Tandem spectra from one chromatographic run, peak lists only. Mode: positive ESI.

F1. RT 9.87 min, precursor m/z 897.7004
mz,intensity
897.6938,43
880.7366,40
877.7302,8
602.5156,19
601.5114,37
600.5025,37
599.5004,100
598.4890,22
597.4836,70
595.4766,11

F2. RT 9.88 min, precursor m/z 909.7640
mz,intensity
909.7610,100
899.7083,29
892.7615,2
824.6805,64
621.4973,2
621.4729,2
619.4586,3
599.5164,2
575.5104,2
59.0638,5

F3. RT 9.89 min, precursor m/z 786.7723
mz,intensity
786.7729,72
784.1247,4
530.5224,3
524.3762,4
516.5110,3
502.4913,4
264.2690,15
184.0736,100
124.9999,3

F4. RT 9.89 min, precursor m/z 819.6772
mz,intensity
602.5231,59
576.5068,29
574.4916,57
548.4758,51
547.4728,28
546.4603,36
522.4602,100
521.4568,62
520.4446,49
519.4418,29

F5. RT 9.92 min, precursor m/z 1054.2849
mz,intensity
1035.9199,8
973.7332,8
429.0807,30
369.1257,14
355.0837,36
341.0160,27
281.0444,12
221.0856,16
184.0740,100
125.0080,14

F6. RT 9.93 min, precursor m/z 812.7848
mz,intensity
812.7837,100
584.5772,5
558.5561,3
556.5428,4
551.5012,4
530.5289,11
264.2706,10
262.2541,6
236.2369,6
184.0748,30

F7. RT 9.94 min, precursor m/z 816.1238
mz,intensity
798.0649,28
622.0596,31
622.0319,31
621.0339,17
604.0341,100
603.0293,50
428.0044,22
427.0309,24
427.0065,17
184.0741,30

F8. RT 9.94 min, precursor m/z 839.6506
mz,intensity
839.6509,100
774.5316,3
773.5465,1
762.5458,3
762.5107,3
762.4894,2
559.5619,1
543.4773,2
427.0080,1
265.2699,1

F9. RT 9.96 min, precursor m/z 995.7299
mz,intensity
949.7806,10
949.7292,25
935.7411,11
875.6972,11
696.5101,13
650.5223,100
649.5179,51
648.5010,21
647.4996,10
195.0362,74

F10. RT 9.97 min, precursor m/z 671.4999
mz,intensity
671.5012,100
653.4953,20
639.4911,3
594.1423,17
355.0664,6
211.0955,4
197.0795,35
189.1617,3
175.1488,5
95.0928,2

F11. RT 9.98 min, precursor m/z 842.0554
mz,intensity
827.7469,37
827.7057,63
824.0245,100
823.7319,47
580.5312,79
571.4620,53
560.5811,39
559.5885,61
265.2704,64
236.2419,48

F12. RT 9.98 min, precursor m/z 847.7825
mz,intensity
830.7229,100
602.5143,56
576.4984,52
575.4965,56
574.4865,80
573.4789,66
551.4947,71
550.4866,100
549.4796,99
548.4728,70

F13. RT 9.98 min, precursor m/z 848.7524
mz,intensity
848.7534,100
831.7287,10
602.5143,7
577.5078,8
576.4987,6
575.4930,9
574.4858,8
551.4893,11
550.4852,10
549.4816,8

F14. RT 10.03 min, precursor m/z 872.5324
mz,intensity
855.7369,44
854.7307,82
600.5062,33
599.4962,44
598.4907,95
597.4867,35
576.5063,99
575.5003,78
574.4918,100
573.4839,62

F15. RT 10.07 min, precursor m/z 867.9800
mz,intensity
864.7075,69
849.7284,19
608.5624,19
580.5314,94
579.5228,100
578.5180,54
577.5123,42
553.5081,19
551.4983,35
550.5038,18

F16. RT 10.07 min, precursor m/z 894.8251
mz,intensity
877.7300,15
649.5186,6
623.5031,26
621.4880,23
595.4723,7
579.5327,5
575.5013,5
549.4873,100
313.2730,5
311.2388,7

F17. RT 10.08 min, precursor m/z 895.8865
mz,intensity
878.7282,27
624.5049,32
623.5047,15
622.4911,28
621.4866,12
599.5046,9
550.4908,100
549.4874,85
312.2397,7
311.2398,10

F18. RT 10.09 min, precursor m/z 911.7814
mz,intensity
911.7738,100
902.7263,42
894.7588,3
893.8548,4
826.7043,19
631.6266,3
622.4811,3
591.5322,3
577.5162,2
59.0633,3

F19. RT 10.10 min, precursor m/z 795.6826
mz,intensity
578.5234,58
577.5206,19
550.4913,55
549.4879,23
524.4755,36
523.4708,21
522.4607,100
521.4565,52
496.4450,55
495.4414,33

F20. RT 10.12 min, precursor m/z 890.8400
mz,intensity
873.7542,8
617.5139,5
605.5515,7
603.5349,52
591.5002,3
577.5196,100
575.5043,30

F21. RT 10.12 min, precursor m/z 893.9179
mz,intensity
876.7611,30
606.5498,41
605.5421,50
604.5358,29
580.5292,69
579.5253,97
578.5211,100
577.5166,70
576.5095,86
575.5052,34

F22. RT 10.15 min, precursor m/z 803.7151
mz,intensity
803.7083,100
785.6899,6
743.6224,5
577.5115,4
575.5062,21
549.4898,10
547.4747,29
545.4499,4
523.4802,21
521.4592,9

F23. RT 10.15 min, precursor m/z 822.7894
mz,intensity
577.5092,90
576.5068,65
551.4945,32
550.4894,27
549.4797,100
548.4766,88
547.4714,27
525.4783,70
524.4756,72
523.4661,48

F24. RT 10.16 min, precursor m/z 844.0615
mz,intensity
825.7116,100
825.6832,69
589.6170,32
588.6669,74
587.5825,42
585.7699,32
565.5065,41
264.2721,35
263.2635,63
237.2395,70

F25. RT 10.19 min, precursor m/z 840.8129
mz,intensity
840.8171,100
586.5883,5
584.5803,11
558.5693,3
558.5517,4
551.5074,3
264.2678,7
262.2513,15
236.2448,3
236.2355,5

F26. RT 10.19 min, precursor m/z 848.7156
mz,intensity
577.5099,43
576.5065,38
575.4940,100
574.4905,75
573.4855,23
552.5062,23
551.4956,52
550.4913,44
549.4813,40
548.4768,22

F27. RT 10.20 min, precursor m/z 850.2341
mz,intensity
578.5133,40
577.5101,51
576.5023,100
575.4965,77
574.4877,56
553.5047,38
552.5048,53
551.4974,61
550.4890,37
549.4860,42

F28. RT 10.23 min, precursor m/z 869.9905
mz,intensity
627.5352,26
589.6351,51
589.5978,64
588.6021,45
587.5946,32
535.4714,24
367.3541,20
266.2751,25
265.2699,100
264.2682,55

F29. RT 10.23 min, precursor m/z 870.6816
mz,intensity
855.7553,42
601.5147,7
599.5051,35
597.4927,28
577.5274,42
575.5023,69
573.4882,100
571.4778,55
523.4927,20
259.2004,14

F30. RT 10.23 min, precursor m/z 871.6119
mz,intensity
855.7896,9
855.7437,25
601.5170,12
599.5020,90
577.5209,35
575.5043,100
574.4903,8
573.4952,34
263.2394,9
245.2327,4

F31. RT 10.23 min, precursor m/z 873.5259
mz,intensity
856.7474,31
855.7465,27
600.5073,52
599.5034,81
578.5229,21
577.5182,35
576.5071,55
575.5029,100
574.4915,22
573.4869,36

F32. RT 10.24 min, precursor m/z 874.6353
mz,intensity
857.7498,61
601.5098,85
600.5079,83
599.5043,25
579.5256,31
578.5219,38
577.5115,97
576.5069,100
575.4990,67
574.4911,38

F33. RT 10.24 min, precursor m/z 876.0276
mz,intensity
858.7556,76
602.5148,83
601.5106,86
600.5060,40
580.5285,29
579.5250,38
578.5155,94
577.5107,100
576.5041,83
575.4972,50

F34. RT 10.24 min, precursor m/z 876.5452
mz,intensity
858.7610,35
602.5078,74
601.5137,78
600.5073,34
580.5269,30
579.5203,43
578.5118,100
577.5088,82
576.5002,87
575.4979,36

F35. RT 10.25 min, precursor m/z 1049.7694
mz,intensity
1049.7676,34
675.5365,3
651.5349,3
649.4626,2
603.5266,6
601.5225,3
195.0360,100
134.9818,3
116.9688,8

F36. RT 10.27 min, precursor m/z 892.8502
mz,intensity
892.8441,100
866.7275,11
619.5282,4
612.6075,19
605.5499,8
603.5349,3
577.5186,46
575.5009,7
264.2691,4
262.2535,16

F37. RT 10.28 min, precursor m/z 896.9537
mz,intensity
879.7444,13
623.5038,49
551.5037,100
313.2743,4
311.2379,8
293.2266,4
239.2374,2

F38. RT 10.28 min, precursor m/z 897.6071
mz,intensity
894.9489,6
880.7479,21
624.5043,49
623.5004,47
603.5295,7
601.5211,7
599.5056,10
552.5070,88
551.5033,100
311.2372,7

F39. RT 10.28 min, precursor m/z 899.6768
mz,intensity
882.7625,79
626.5222,32
625.5178,17
604.5374,52
603.5342,31
602.5221,100
601.5185,58
600.5070,97
599.5028,54
576.5061,24

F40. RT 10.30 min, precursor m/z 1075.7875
mz,intensity
1075.7970,12
998.7973,2
903.7156,2
878.7314,2
828.7271,3
195.0362,100
116.9660,4

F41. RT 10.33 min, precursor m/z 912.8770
mz,intensity
895.7747,38
894.8677,13
854.7256,13
827.7043,16
632.6352,16
627.5352,15
615.5319,100
613.5164,32
601.5184,19
599.5031,49

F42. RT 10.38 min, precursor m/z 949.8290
mz,intensity
651.5327,47
648.5027,33
628.5382,70
627.5364,42
625.5192,71
604.5373,51
603.5320,100
577.5214,61
341.3032,25
269.2233,25

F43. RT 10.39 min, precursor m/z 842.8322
mz,intensity
842.8392,100
614.6281,5
586.6046,11
586.5851,5
586.5735,1
504.4856,3
392.3940,3
264.2657,20
250.2589,4
236.2356,8

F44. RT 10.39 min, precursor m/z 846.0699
mz,intensity
589.5112,17
563.5079,100

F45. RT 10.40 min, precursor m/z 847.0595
mz,intensity
829.7201,24
601.5259,41
590.6042,5
577.5136,5
575.5125,72
573.4863,100
551.5043,42
549.4816,70
547.4709,79
263.2353,10

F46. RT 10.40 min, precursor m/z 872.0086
mz,intensity
853.7397,92
853.7200,100
591.4874,28
588.5951,27
576.5021,27
575.5119,21
574.4752,34
265.2696,44
264.2696,32
263.2546,59

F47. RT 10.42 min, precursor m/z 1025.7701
mz,intensity
1025.7733,100
879.7394,41
677.5455,61
651.5333,38
649.5255,40
603.5438,27
603.5275,52
577.5108,33
195.0345,63
168.9923,28

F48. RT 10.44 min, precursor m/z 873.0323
mz,intensity
855.7469,29
603.5355,27
601.5235,19
599.5054,76
589.5214,38
577.5234,43
575.5049,100
573.4827,22
565.5176,12
563.5053,64

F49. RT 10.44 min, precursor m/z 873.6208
mz,intensity
857.7924,19
856.7452,20
602.5332,22
601.5593,16
601.5187,100
578.5173,15
577.5179,58
576.5068,20
575.5062,88
573.5131,13

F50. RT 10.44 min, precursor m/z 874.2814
mz,intensity
857.7581,25
839.7464,7
603.5372,13
601.5192,100
579.5425,7
577.5202,85
575.5048,81
573.4844,13
551.5032,5
263.2398,6

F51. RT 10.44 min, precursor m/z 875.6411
mz,intensity
858.7636,21
604.5400,14
603.5351,9
602.5226,100
601.5198,65
578.5225,79
577.5186,61
576.5070,83
575.5039,62
574.4904,9

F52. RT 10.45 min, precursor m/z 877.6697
mz,intensity
604.5335,57
603.5247,84
602.5255,47
601.5219,15
580.5281,39
579.5283,58
578.5192,100
577.5125,81
576.5082,47
575.5016,23

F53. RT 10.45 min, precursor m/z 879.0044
mz,intensity
861.7741,29
605.5357,65
604.5304,100
603.5254,59
581.5326,36
580.5300,59
579.5216,96
578.5124,92
577.5091,65
576.5059,30

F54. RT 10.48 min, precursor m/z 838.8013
mz,intensity
579.5285,45
578.5207,31
565.5116,100
564.5070,74
563.5031,29
552.5051,19
551.4975,18
539.4901,33
538.4905,41
537.4879,25

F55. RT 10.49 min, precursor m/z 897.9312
mz,intensity
894.7578,100
880.7564,6
614.5151,7
612.5001,5
601.5203,6
599.5034,6
591.5336,6
578.5271,4
577.5228,7
264.2680,7

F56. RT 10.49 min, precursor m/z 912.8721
mz,intensity
895.7758,24
894.8641,38
627.5371,10
625.5224,20
614.6232,7
613.5200,21
611.5055,11
591.5366,100
565.5178,10
287.2376,10

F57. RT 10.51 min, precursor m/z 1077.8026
mz,intensity
1077.8080,92
1000.7971,5
883.7767,10
883.7639,22
655.6231,4
631.5864,13
313.3043,9
195.0347,100

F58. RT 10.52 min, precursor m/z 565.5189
mz,intensity
565.5165,83
371.0796,12
371.0514,100
329.0047,21
268.9479,8
253.2607,4
237.0763,6
195.0369,54
116.9651,4

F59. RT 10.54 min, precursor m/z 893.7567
mz,intensity
893.7576,100
882.7589,43
879.9759,2
626.5181,3
604.5338,3
603.5314,2
600.5048,3
578.5206,6
577.5166,6
551.5078,3

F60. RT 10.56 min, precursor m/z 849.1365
mz,intensity
605.5331,3
603.5435,7
603.5180,3
577.5182,77
575.5066,100
551.4993,70
549.4871,54
239.2368,4

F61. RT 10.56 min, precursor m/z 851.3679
mz,intensity
579.5348,2
578.5233,7
577.5193,100
552.5052,4
551.5035,58
549.4879,4

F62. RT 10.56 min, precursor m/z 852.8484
mz,intensity
835.7687,2
581.5381,2
580.5397,2
579.5258,100
578.5231,89
577.5193,27
553.5103,54
552.5070,53
551.5027,20
550.4919,3

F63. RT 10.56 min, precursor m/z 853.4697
mz,intensity
580.5310,17
579.5240,100
578.5222,89
577.5200,27
554.5087,7
553.5101,49
552.5069,46
551.4992,21
550.4891,3
239.2359,3

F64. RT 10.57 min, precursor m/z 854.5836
mz,intensity
581.5253,20
580.5327,95
579.5273,100
578.5225,66
555.5089,14
554.5139,43
553.5126,66
552.5302,18
552.5029,34
551.4962,13

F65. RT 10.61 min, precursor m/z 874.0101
mz,intensity
856.7546,24
616.6353,20
603.5359,20
602.5186,17
600.5061,44
599.5027,24
577.5154,36
576.5078,100
575.5046,57
574.4973,23

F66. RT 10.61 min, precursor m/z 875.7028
mz,intensity
858.7546,7
603.5372,66
602.5198,35
601.5383,5
601.5150,9
579.5332,11
578.5228,27
577.5190,100
576.5085,31
575.4988,38

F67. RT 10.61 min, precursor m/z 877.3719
mz,intensity
859.7736,3
605.5507,3
604.5402,2
603.5352,77
579.5336,19
578.5239,2
577.5190,100
575.5034,20
265.2528,2

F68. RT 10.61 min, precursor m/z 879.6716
mz,intensity
606.5452,47
605.5417,75
604.5393,45
603.5372,18
581.5417,16
580.5299,68
579.5262,100
578.5218,74
577.5155,48
576.5065,16

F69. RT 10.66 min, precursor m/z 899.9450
mz,intensity
896.8308,8
896.7758,100
882.7814,15
614.6173,10
614.5114,8
602.5273,28
601.5273,19
600.5115,18
578.5254,10
264.2669,9

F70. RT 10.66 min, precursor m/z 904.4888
mz,intensity
902.8100,4
886.7950,13
630.5602,6
607.5585,6
606.5555,58
605.5465,42
604.5394,100
603.5352,59
602.5251,65
601.5195,41

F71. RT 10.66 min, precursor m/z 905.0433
mz,intensity
901.9498,7
887.7982,25
631.5588,10
607.5569,61
606.5536,57
605.5419,100
604.5378,87
603.5283,87
602.5229,64
601.5189,20

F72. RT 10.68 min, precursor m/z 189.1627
mz,intensity
189.1616,100
147.1177,63
133.1039,46
119.0827,31
107.0838,6
105.0709,12
93.0732,22
91.0565,11
79.0530,5
55.0644,26

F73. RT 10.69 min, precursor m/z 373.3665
mz,intensity
373.3694,100
355.2924,12
268.9954,3
236.2345,3
148.1247,15
137.1243,2
96.0891,6

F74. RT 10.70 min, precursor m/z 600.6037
mz,intensity
264.2758,42
252.2673,54
250.2511,100
95.0879,25

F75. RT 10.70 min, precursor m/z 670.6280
mz,intensity
670.6198,40
373.3644,25
372.3920,14
372.3632,45
371.3583,100
370.3527,35
355.0744,10
162.1389,9
149.1203,6
136.1202,6

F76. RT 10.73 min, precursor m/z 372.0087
mz,intensity
330.0063,39
268.9530,52
261.2476,51
196.0424,59
195.0368,100
184.8526,43
166.1690,27
147.1193,26
136.1185,37
116.9684,37

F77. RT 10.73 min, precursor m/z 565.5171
mz,intensity
565.5234,100
371.0555,84
329.0109,18
311.0055,4
268.9503,5
195.0360,15
116.9676,9

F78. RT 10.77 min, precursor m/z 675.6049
mz,intensity
675.6050,100
369.3400,5
301.2868,4
184.0734,10
81.0742,11

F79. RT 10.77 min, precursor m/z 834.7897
mz,intensity
834.7971,34
831.9651,5
589.5511,4
575.5025,13
563.5551,2
563.5199,4
561.5257,100
537.5254,48
535.5024,8
184.0734,30

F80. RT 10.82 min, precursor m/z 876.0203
mz,intensity
858.7617,22
857.7129,6
605.5501,7
604.5336,14
602.5209,100
601.5220,44
578.5201,75
577.5216,52
576.5026,96
575.5035,53

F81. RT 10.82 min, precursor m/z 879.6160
mz,intensity
877.0262,2
862.7966,2
608.5726,2
606.5543,100
605.5512,55
580.5380,84
579.5344,59
578.5226,82
577.5182,58

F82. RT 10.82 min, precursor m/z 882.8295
mz,intensity
882.8292,100
609.5654,14
608.5628,23
607.5571,15
583.5450,11
582.5438,19
581.5396,22
580.5327,29
579.5261,18
578.5234,10

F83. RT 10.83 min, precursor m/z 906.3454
mz,intensity
888.8108,4
632.5699,6
631.5637,4
608.5690,13
607.5643,9
606.5540,100
605.5503,51
604.5387,74
603.5344,40
578.5234,3

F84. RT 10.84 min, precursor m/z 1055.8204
mz,intensity
1055.8088,11
657.5894,18
633.5815,56
631.5662,100
629.5525,42
605.5487,27
603.5340,69
601.5225,31
575.5071,12
195.0356,13

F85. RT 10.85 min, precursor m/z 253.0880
mz,intensity
253.0899,9
195.0360,100
152.9913,3
134.9795,8
116.9687,90
114.9561,4
88.9376,3
59.0644,45

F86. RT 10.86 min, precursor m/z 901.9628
mz,intensity
884.8008,7
884.7686,22
866.7737,7
628.5315,6
604.5374,75
603.5601,5
603.5319,26
602.5242,100
601.5165,42
600.5048,11

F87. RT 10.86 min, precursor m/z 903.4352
mz,intensity
607.5621,33
605.5699,14
605.5483,67
604.5547,9
604.5250,45
603.5417,65
603.5267,100
602.5335,37
601.5134,19

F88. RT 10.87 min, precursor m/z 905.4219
mz,intensity
887.8159,5
631.5679,10
608.5665,4
607.5651,34
606.5519,12
605.5494,83
604.5392,13
603.5333,100
577.5177,4
575.5084,5

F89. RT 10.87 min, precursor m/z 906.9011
mz,intensity
633.5767,20
632.5695,7
609.5726,27
608.5692,24
607.5586,92
606.5535,70
605.5431,100
604.5370,76
603.5339,21
577.5166,16

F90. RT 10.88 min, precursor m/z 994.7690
mz,intensity
994.7560,100
977.8338,35
936.7819,15
911.4758,10
909.7935,19
738.7035,22
697.6165,13
648.5916,12
647.5970,25
617.5593,12

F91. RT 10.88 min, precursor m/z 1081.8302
mz,intensity
1081.8333,100
1051.6985,12
899.1334,15
195.0380,56
116.9698,8

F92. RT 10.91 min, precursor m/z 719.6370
mz,intensity
719.6309,100
659.6151,57
659.4874,38
369.3635,14
369.3470,43
289.2874,13
257.2260,18
177.1654,15
161.1336,5
119.0838,8

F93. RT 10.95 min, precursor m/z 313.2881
mz,intensity
243.2100,12
217.1940,23
205.0875,23
149.0270,100
121.1027,17
119.0846,9
105.0738,16
91.0568,53
83.0930,22
81.0680,14

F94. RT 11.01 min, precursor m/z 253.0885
mz,intensity
253.0900,10
195.0365,100
152.9895,4
134.9805,7
116.9689,88
114.9554,4
110.9451,2
88.9394,4
59.0646,41

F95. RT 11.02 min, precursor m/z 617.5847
mz,intensity
617.5882,100
423.1753,5
317.3383,2
141.1654,1
85.1009,1
83.0885,2
81.0731,2

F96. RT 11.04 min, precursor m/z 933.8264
mz,intensity
660.6011,23
636.6002,22
634.5853,100
633.5825,54
632.5705,45
631.5656,25
606.5530,27
605.5513,17
604.5381,49
603.5344,30

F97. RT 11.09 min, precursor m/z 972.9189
mz,intensity
937.8184,66
699.6266,18
675.6245,35
674.6307,8
673.6106,100
605.5496,7
603.5337,47
601.5169,14
577.5236,9
575.5024,13

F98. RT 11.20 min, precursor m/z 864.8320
mz,intensity
864.8199,100
847.8129,14
619.5959,3
593.5797,6
591.5718,87
579.5448,3
577.5189,26
565.5555,53
565.5174,10
563.5455,17

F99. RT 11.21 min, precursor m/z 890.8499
mz,intensity
890.8489,100
873.8217,10
869.7889,8
619.6008,8
617.5856,50
603.5298,18
593.5867,51
591.5665,57
589.5552,21
575.4986,10

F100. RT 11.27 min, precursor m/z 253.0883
mz,intensity
195.0359,100
152.9884,3
134.9793,6
116.9688,86
114.9548,4
88.9382,4
59.0646,36

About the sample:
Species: Homo sapiens
Method: QTOF positive mode
Material: plasma
Title: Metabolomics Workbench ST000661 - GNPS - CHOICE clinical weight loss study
